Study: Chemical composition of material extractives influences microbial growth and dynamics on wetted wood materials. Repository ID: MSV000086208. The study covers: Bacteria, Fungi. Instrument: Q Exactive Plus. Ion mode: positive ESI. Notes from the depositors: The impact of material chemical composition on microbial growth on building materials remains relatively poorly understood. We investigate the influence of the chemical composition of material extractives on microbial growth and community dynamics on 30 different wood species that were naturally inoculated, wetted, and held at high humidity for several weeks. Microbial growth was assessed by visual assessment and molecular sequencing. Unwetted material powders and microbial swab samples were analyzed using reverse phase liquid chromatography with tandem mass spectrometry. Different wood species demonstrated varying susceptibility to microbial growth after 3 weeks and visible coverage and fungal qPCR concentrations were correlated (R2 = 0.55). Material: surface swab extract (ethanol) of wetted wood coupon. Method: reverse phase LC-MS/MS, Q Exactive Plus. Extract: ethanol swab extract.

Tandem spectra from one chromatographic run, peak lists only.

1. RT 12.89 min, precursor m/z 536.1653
ProductMz:
73.047 79.977 149.045 191.070 223.065 281.051 299.063 432.157 442.736 492.677
rel_int:
0.093 0.061 0.520 0.087 0.082 1.000 0.315 0.075 0.086 0.084

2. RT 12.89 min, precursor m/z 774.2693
ProductMz:
73.047 75.026 149.045 150.045 151.041 209.012 210.011 221.084 222.085 223.082 225.042 226.043 227.022 227.042 239.095 240.095 241.093 281.050 282.051 283.049 295.102 299.061 300.063 360.238 460.118 472.146 569.192
rel_int:
0.194 0.039 0.532 0.041 0.056 0.168 0.032 1.000 0.300 0.206 0.428 0.127 0.152 0.050 0.225 0.046 0.045 0.231 0.141 0.044 0.034 0.123 0.035 0.073 0.035 0.033 0.033

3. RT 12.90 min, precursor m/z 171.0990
ProductMz:
89.071 107.858 136.900 165.213 171.099
rel_int:
0.077 0.058 0.073 0.068 1.000

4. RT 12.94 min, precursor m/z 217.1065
ProductMz:
73.998 83.049 101.060 111.044 155.070 173.081 217.105
rel_int:
0.061 0.109 0.078 0.155 0.555 0.415 1.000

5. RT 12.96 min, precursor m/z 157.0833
ProductMz:
51.996 54.368 99.543 157.083
rel_int:
0.016 0.016 0.019 1.000

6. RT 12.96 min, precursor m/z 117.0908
ProductMz:
58.065 75.026 89.060
rel_int:
0.296 1.000 0.310

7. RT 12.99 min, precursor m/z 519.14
ProductMz:
73.047 91.057 149.045 150.045 167.055 221.084 223.064 225.043 239.095 265.020 281.051 282.051 283.031 299.061 300.062 326.965 341.016 344.975
rel_int:
0.414 0.027 0.736 0.028 0.080 0.140 0.056 0.077 0.053 0.023 1.000 0.158 0.030 0.535 0.066 0.076 0.052 0.135

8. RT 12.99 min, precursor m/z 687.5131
ProductMz:
75.026 93.036 111.916 117.073 286.220 328.267 344.988 678.574
rel_int:
1.000 0.042 0.036 0.303 0.174 0.053 0.039 0.043

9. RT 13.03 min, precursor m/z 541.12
ProductMz:
75.044 149.045 150.045 151.041 221.084 222.085 223.083 281.051 282.051 283.048 284.049 285.047 286.049 299.061 300.063 301.059 302.059 303.057 343.013 345.014 346.974 347.974 348.971 361.026 418.033 419.033 420.031 541.120
rel_int:
0.063 0.371 0.150 0.328 0.056 0.058 0.106 0.194 0.251 0.827 0.443 0.366 0.073 0.115 0.115 0.448 0.238 0.245 0.066 0.086 0.155 0.108 0.136 0.060 0.057 0.200 0.073 1.000

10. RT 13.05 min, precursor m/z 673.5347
ProductMz:
75.026 93.037 117.073 286.219 304.230 328.266
rel_int:
1.000 0.075 0.324 0.217 0.088 0.081

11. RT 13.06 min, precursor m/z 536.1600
ProductMz:
73.047 147.065 149.045 150.044 167.055 221.084 223.063 225.042 239.094 281.051 282.051 299.061 300.062 326.965 341.017 344.975 359.028 415.036
rel_int:
0.223 0.026 0.617 0.020 0.053 0.160 0.083 0.044 0.029 1.000 0.077 0.441 0.038 0.085 0.080 0.117 0.036 0.037

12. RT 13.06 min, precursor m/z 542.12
ProductMz:
75.043 149.045 150.044 151.041 152.043 222.086 223.082 225.060 281.050 282.050 283.048 284.049 285.046 286.048 300.062 301.059 302.059 303.056 304.059 346.013 346.973 347.975 348.973 349.972 419.034 420.034 421.031 542.120
rel_int:
0.018 0.131 0.070 0.152 0.042 0.019 0.041 0.019 0.033 0.092 0.260 0.262 0.225 0.083 0.040 0.117 0.143 0.109 0.059 0.019 0.034 0.050 0.061 0.041 0.047 0.084 0.019 1.000

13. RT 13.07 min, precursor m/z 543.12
ProductMz:
86.988 122.963 149.045 150.046 151.042 283.048 284.048 285.046 286.046 301.059 302.062 303.056 334.894 343.695 344.696 374.381 419.030 420.030 421.033 543.119
rel_int:
0.014 0.016 0.024 0.017 0.081 0.081 0.035 0.136 0.028 0.032 0.034 0.037 0.023 0.020 0.018 0.018 0.026 0.022 0.025 1.000

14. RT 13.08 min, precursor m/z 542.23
ProductMz:
73.047 74.046 75.044 79.925 147.066 149.045 150.044 151.041 152.043 222.083 223.082 224.084 277.995 281.051 282.053 283.049 284.048 285.045 286.048 299.061 300.061 301.060 302.060 303.055 304.058 347.973 348.973 369.941
rel_int:
0.467 0.060 0.101 0.042 0.050 0.618 0.406 0.718 0.068 0.057 0.186 0.054 0.053 0.112 0.228 0.803 1.000 0.777 0.250 0.092 0.086 0.329 0.387 0.407 0.100 0.100 0.086 0.050

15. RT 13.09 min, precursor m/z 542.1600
ProductMz:
149.045 150.044 151.041 152.042 223.083 281.051 282.051 283.049 284.049 285.046 286.049 299.061 300.064 301.060 302.060 303.057 304.059 344.017 345.014 346.013 347.974 348.973 349.974 362.025 363.025 419.033 420.033 421.034
rel_int:
0.421 0.228 0.517 0.167 0.182 0.081 0.232 0.782 1.000 0.787 0.247 0.068 0.173 0.483 0.563 0.464 0.212 0.142 0.080 0.073 0.205 0.187 0.152 0.070 0.060 0.163 0.206 0.147

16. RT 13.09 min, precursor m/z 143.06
ProductMz:
50.604 67.112 69.045 79.594 110.898 143.063
rel_int:
0.134 0.164 0.771 0.152 0.149 1.000

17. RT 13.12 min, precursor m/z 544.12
ProductMz:
147.838 181.790 193.132 305.792 544.119
rel_int:
0.031 0.031 0.038 0.037 1.000

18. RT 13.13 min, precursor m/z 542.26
ProductMz:
75.043 149.045 150.045 151.041 152.042 153.038 223.081 281.051 282.050 283.048 284.049 285.045 286.048 287.046 300.062 301.059 302.060 303.056 304.058 344.015 345.015 346.973 347.973 348.969 349.972 419.034 420.035 421.030
rel_int:
0.076 0.578 0.291 0.608 0.073 0.079 0.111 0.100 0.437 0.826 1.000 0.908 0.507 0.087 0.246 0.561 0.530 0.554 0.231 0.090 0.074 0.093 0.161 0.357 0.184 0.237 0.265 0.075

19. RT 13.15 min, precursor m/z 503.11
ProductMz:
73.047 90.994 91.057 149.045 157.083 167.055 221.084 281.051 282.053 299.061 326.965 328.033 344.976
rel_int:
0.433 0.027 0.032 0.927 0.049 0.047 0.220 1.000 0.060 0.556 0.068 0.033 0.153

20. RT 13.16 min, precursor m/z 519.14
ProductMz:
73.047 91.057 149.045 150.044 167.055 209.011 221.084 223.063 225.043 239.094 265.020 281.051 282.051 283.030 299.061 300.061 324.986 326.965 341.017 344.975 359.026
rel_int:
0.361 0.030 0.694 0.026 0.066 0.022 0.144 0.053 0.068 0.033 0.027 1.000 0.092 0.044 0.463 0.045 0.025 0.083 0.047 0.170 0.026

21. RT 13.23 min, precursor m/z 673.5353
ProductMz:
75.026 93.036 117.073 286.219 304.231 328.266 481.906
rel_int:
1.000 0.083 0.310 0.238 0.081 0.114 0.022

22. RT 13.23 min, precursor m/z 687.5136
ProductMz:
73.047 75.026 81.085 85.082 93.036 117.073 180.893 226.180 286.219 304.230 328.268 599.061
rel_int:
0.029 1.000 0.022 0.022 0.040 0.249 0.029 0.100 0.109 0.037 0.043 0.033

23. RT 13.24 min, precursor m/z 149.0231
ProductMz:
59.049 66.078 73.065 105.954 122.153 149.023
rel_int:
0.316 0.039 0.440 0.058 0.048 1.000

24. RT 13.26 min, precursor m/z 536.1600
ProductMz:
73.047 149.045 150.045 163.060 167.055 221.084 223.063 225.043 239.095 281.051 282.051 283.030 299.061 300.061 326.965 341.017 344.975 359.028 415.036
rel_int:
0.225 0.648 0.022 0.023 0.069 0.175 0.099 0.044 0.042 1.000 0.104 0.022 0.506 0.049 0.070 0.063 0.136 0.038 0.042

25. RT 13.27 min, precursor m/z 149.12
ProductMz:
59.049 73.065 73.916 121.028
rel_int:
0.710 1.000 0.055 0.159

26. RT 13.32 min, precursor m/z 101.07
ProductMz:
55.054 58.065 59.061 60.044 74.096 83.085 101.071
rel_int:
0.029 0.151 1.000 0.057 0.058 0.041 0.035

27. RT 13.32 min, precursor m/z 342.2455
ProductMz:
75.026 117.073 136.886 226.180 250.082 287.312 301.140
rel_int:
1.000 0.238 0.045 0.061 0.054 0.055 0.534

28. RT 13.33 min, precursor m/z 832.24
ProductMz:
73.047 76.045 91.057 128.172 130.856 149.045 167.055 209.012 217.150 221.084 221.105 222.086 225.043 227.024 239.095 268.979 281.051 282.050 285.009 286.010 299.061 300.062 326.967 341.017 344.976 355.069 356.070 359.027
rel_int:
0.752 0.025 0.060 0.033 0.031 0.662 0.066 0.065 0.031 1.000 0.050 0.064 0.290 0.040 0.272 0.264 0.878 0.048 0.457 0.053 0.417 0.039 0.040 0.199 0.061 0.615 0.164 0.065

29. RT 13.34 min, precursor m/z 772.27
ProductMz:
149.045 150.045 167.055 207.032 209.011 221.084 222.085 225.043 226.043 227.022 239.095 281.051 282.052 286.220 295.102 299.062 328.266 355.071 360.237 361.240 369.121
rel_int:
0.689 0.023 0.093 0.044 0.126 1.000 0.105 0.434 0.020 0.123 0.220 0.357 0.041 0.052 0.163 0.219 0.125 0.049 0.789 0.229 0.058

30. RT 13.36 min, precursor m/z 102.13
ProductMz:
58.065 59.060 67.926 74.096 102.128
rel_int:
0.113 0.270 0.052 0.116 1.000

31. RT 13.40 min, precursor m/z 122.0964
ProductMz:
58.381 74.803 75.656 112.145 122.096
rel_int:
0.018 0.018 0.015 0.017 1.000

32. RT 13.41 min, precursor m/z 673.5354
ProductMz:
75.026 89.042 93.036 117.073 286.220 304.230 328.266
rel_int:
1.000 0.028 0.046 0.318 0.218 0.096 0.085

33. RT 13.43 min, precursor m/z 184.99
ProductMz:
69.045 75.026 93.037 93.882 119.151 143.063 144.067 167.100 168.102 169.079
rel_int:
0.277 0.300 0.025 0.021 0.020 0.738 0.031 1.000 0.024 0.050

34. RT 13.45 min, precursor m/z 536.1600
ProductMz:
73.047 149.045 167.055 221.084 223.063 225.042 239.095 281.051 282.052 283.030 299.061 300.061 326.964 341.017 344.976 359.027
rel_int:
0.224 0.641 0.068 0.160 0.059 0.025 0.042 1.000 0.087 0.020 0.467 0.055 0.065 0.068 0.147 0.022

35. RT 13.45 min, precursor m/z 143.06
ProductMz:
69.045 75.026 117.901 119.961 143.063
rel_int:
0.630 0.174 0.085 0.079 1.000

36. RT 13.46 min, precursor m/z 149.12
ProductMz:
50.028 59.049 73.065 121.028 145.186
rel_int:
0.045 0.502 1.000 0.126 0.062

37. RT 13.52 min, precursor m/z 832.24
ProductMz:
73.047 75.881 91.057 149.045 167.055 209.011 210.992 221.084 222.085 225.043 227.022 239.095 268.978 281.051 282.053 285.009 286.010 299.061 326.964 341.017 344.974 351.847 355.069 356.070 358.157 359.028 415.037 757.336
rel_int:
0.755 0.039 0.072 0.659 0.057 0.055 0.044 1.000 0.043 0.256 0.053 0.188 0.209 0.729 0.051 0.421 0.046 0.366 0.042 0.198 0.047 0.039 0.744 0.131 0.041 0.072 0.044 0.040

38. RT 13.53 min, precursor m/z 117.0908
ProductMz:
58.065 74.096 75.026 88.002 89.059
rel_int:
0.354 0.396 0.818 0.418 1.000

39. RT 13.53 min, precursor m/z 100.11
ProductMz:
55.054 59.061 60.044 83.085 100.112
rel_int:
0.045 1.000 0.036 0.207 0.174

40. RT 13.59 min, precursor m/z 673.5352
ProductMz:
75.026 76.026 89.042 93.036 117.073 286.220 304.230 328.266
rel_int:
1.000 0.024 0.022 0.082 0.297 0.226 0.071 0.075

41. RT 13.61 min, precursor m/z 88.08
ProductMz:
59.906 70.065
rel_int:
0.198 1.000

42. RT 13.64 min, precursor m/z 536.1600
ProductMz:
63.894 73.047 81.866 138.985 149.045 169.829 221.085 223.063 281.051 282.050 299.061 341.018 344.975 471.940 510.270
rel_int:
0.028 0.196 0.036 0.036 0.551 0.036 0.147 0.070 1.000 0.081 0.421 0.059 0.070 0.042 0.043

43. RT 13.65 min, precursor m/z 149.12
ProductMz:
59.049 59.052 65.000 73.065 79.993 87.101 99.108 121.028
rel_int:
0.596 0.081 0.098 1.000 0.093 0.081 0.103 0.238

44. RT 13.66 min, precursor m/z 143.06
ProductMz:
69.045 116.117 138.001 143.064
rel_int:
0.269 0.115 0.136 1.000

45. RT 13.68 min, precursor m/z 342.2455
ProductMz:
75.026 76.966 117.073 156.947 172.056 204.952 226.179 238.956 245.078 301.140 308.080
rel_int:
1.000 0.053 0.116 0.059 0.064 0.062 0.074 0.069 0.109 0.747 0.091

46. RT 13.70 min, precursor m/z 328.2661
ProductMz:
75.026 89.042 93.037 117.073 286.219 304.230
rel_int:
1.000 0.040 0.091 0.123 0.125 0.074

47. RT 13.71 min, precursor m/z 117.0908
ProductMz:
58.065 75.026 79.993 110.868 113.861 117.091
rel_int:
0.279 1.000 0.234 0.231 0.240 0.389

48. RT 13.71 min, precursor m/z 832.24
ProductMz:
73.047 91.057 149.045 167.056 209.012 221.084 222.084 225.042 227.022 239.095 266.999 268.977 281.050 281.078 282.051 285.009 285.035 286.010 299.061 341.017 342.017 344.976 355.068 356.070 359.028 415.038 534.075 806.550
rel_int:
0.803 0.077 0.638 0.092 0.105 1.000 0.083 0.222 0.021 0.237 0.029 0.188 0.757 0.033 0.099 0.418 0.033 0.046 0.370 0.245 0.029 0.104 0.649 0.127 0.125 0.028 0.025 0.029

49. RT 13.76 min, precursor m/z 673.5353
ProductMz:
75.026 89.042 93.036 117.073 286.219 304.230 328.266
rel_int:
1.000 0.034 0.058 0.271 0.191 0.088 0.076

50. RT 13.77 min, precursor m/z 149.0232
ProductMz:
59.049 73.065 121.028 137.917 149.023
rel_int:
0.599 1.000 0.078 0.066 0.905

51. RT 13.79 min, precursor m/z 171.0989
ProductMz:
72.044 89.071 149.959 171.099
rel_int:
0.073 0.125 0.069 1.000
